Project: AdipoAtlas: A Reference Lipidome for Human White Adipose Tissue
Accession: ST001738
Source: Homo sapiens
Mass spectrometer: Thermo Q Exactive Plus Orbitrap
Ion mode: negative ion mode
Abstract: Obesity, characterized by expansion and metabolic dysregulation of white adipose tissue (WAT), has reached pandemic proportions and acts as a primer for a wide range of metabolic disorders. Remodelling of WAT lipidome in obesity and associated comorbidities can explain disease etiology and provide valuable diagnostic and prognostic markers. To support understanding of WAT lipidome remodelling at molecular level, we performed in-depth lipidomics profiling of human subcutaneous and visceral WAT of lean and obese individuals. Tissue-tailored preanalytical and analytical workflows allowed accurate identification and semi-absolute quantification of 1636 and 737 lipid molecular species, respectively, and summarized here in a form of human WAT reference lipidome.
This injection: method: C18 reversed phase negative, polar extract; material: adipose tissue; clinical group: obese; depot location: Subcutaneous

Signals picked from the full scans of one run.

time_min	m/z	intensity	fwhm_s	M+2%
0.53	186.003	9.3e4	11	-
0.53	492.771	9.2e4	7	-
0.53	612.747	8.8e4	5	-
0.53	221.025	8.4e4	20	-
0.53	541.711	7.8e4	4	-
0.53	125.899	7.7e4	22	-
0.53	224.039	6.2e4	21	-
0.53	621.709	5.4e4	2	-
0.53	475.779	4.9e4	6	-
0.53	145.087	3.8e4	9	-
0.53	259.824	3.8e4	4	-
0.53	654.696	3.7e4	5	-
0.54	466.816	2.4e5	9	-
0.54	622.706	2.0e5	5	42
0.54	224.921	6.7e4	6	-
0.54	241.946	6.0e4	17	-
0.54	162.983	5.1e4	6	-
0.54	226.901	4.7e4	11	-
0.55	476.776	4.4e5	6	18
0.55	228.070	4.1e5	24	-
0.55	298.835	3.4e5	7	-
0.55	297.827	2.3e5	12	-
0.55	172.007	2.0e5	24	-
0.55	404.846	2.0e5	11	-
0.55	124.004	1.1e5	12	-
0.55	474.780	9.4e4	7	-
0.55	233.927	7.5e4	10	-
0.55	112.999	7.1e4	30	-
0.55	538.746	6.4e4	6	-
0.55	667.704	6.1e4	5	-
0.55	198.023	5.4e4	5	-
0.55	690.693	5.3e4	5	-
0.55	155.071	5.1e4	13	-
0.55	176.962	4.7e4	6	-
0.55	450.838	4.6e4	7	-
0.56	239.949	1.7e5	20	-
0.56	101.024	1.1e5	16	-
0.56	156.996	4.5e4	8	-
0.57	123.902	2.2e5	21	-
0.57	316.801	1.6e5	12	-
0.57	199.899	1.4e5	20	-
0.57	618.764	1.2e5	7	-
0.57	544.763	5.0e4	7	-
0.57	127.004	4.0e4	21	-
0.58	225.897	1.0e6	20	31
0.58	197.902	3.9e5	20	-
0.58	521.773	2.3e5	9	18
0.58	376.851	7.9e4	10	-
0.58	420.841	7.5e4	17	-
0.58	153.912	5.9e4	17	-
0.58	606.734	5.3e4	6	-
0.58	456.788	4.2e4	9	-
0.59	304.909	1.7e5	19	-
0.59	318.798	1.1e5	9	-
0.59	589.761	6.4e4	9	-
0.59	466.747	5.5e4	7	-
0.59	519.778	5.4e4	7	-
0.60	472.833	3.3e5	16	-
0.60	375.843	1.9e5	14	-
0.60	534.804	1.8e5	11	-
0.60	437.814	7.3e4	12	-
0.60	602.792	6.5e4	15	-
0.60	620.764	3.9e4	6	-
0.60	278.902	6.7e4	20	-
0.60	109.029	5.9e4	24	-
0.60	406.846	5.1e4	16	-
0.60	199.887	4.9e4	19	-
0.61	505.801	6.3e4	16	-
0.63	443.831	1.6e5	16	-
0.63	474.833	4.7e4	18	-
0.63	148.939	4.5e4	17	-
0.63	294.880	4.1e4	15	-
0.64	232.764	8.0e5	19	-
0.64	230.766	6.0e5	20	-
0.64	320.886	5.2e5	23	-
0.64	234.761	4.8e5	20	-
0.64	258.916	3.1e5	21	-
0.64	150.983	2.9e5	22	-
0.64	236.759	1.6e5	21	-
0.64	332.660	6.8e4	18	-
0.64	462.805	6.4e4	17	-
0.64	524.775	4.9e4	13	-
0.64	470.838	4.6e4	10	-
0.65	310.858	9.4e4	18	-
0.65	511.818	4.4e4	13	-
0.66	365.883	4.0e4	19	-
0.66	388.874	1.8e5	19	-
0.66	330.662	5.3e4	19	-
0.67	540.821	8.4e4	16	-
0.67	260.916	3.8e4	17	-
0.68	346.890	4.6e4	19	-
0.68	275.906	4.2e4	19	-
0.69	187.861	8.1e4	19	-
0.69	226.966	6.8e4	6	-
0.71	189.858	6.0e4	17	-
0.73	524.849	6.2e4	16	-
0.73	122.894	5.6e4	22	-
0.74	215.868	5.8e5	20	-
0.74	176.979	4.5e4	19	-
0.74	334.658	4.1e4	15	-
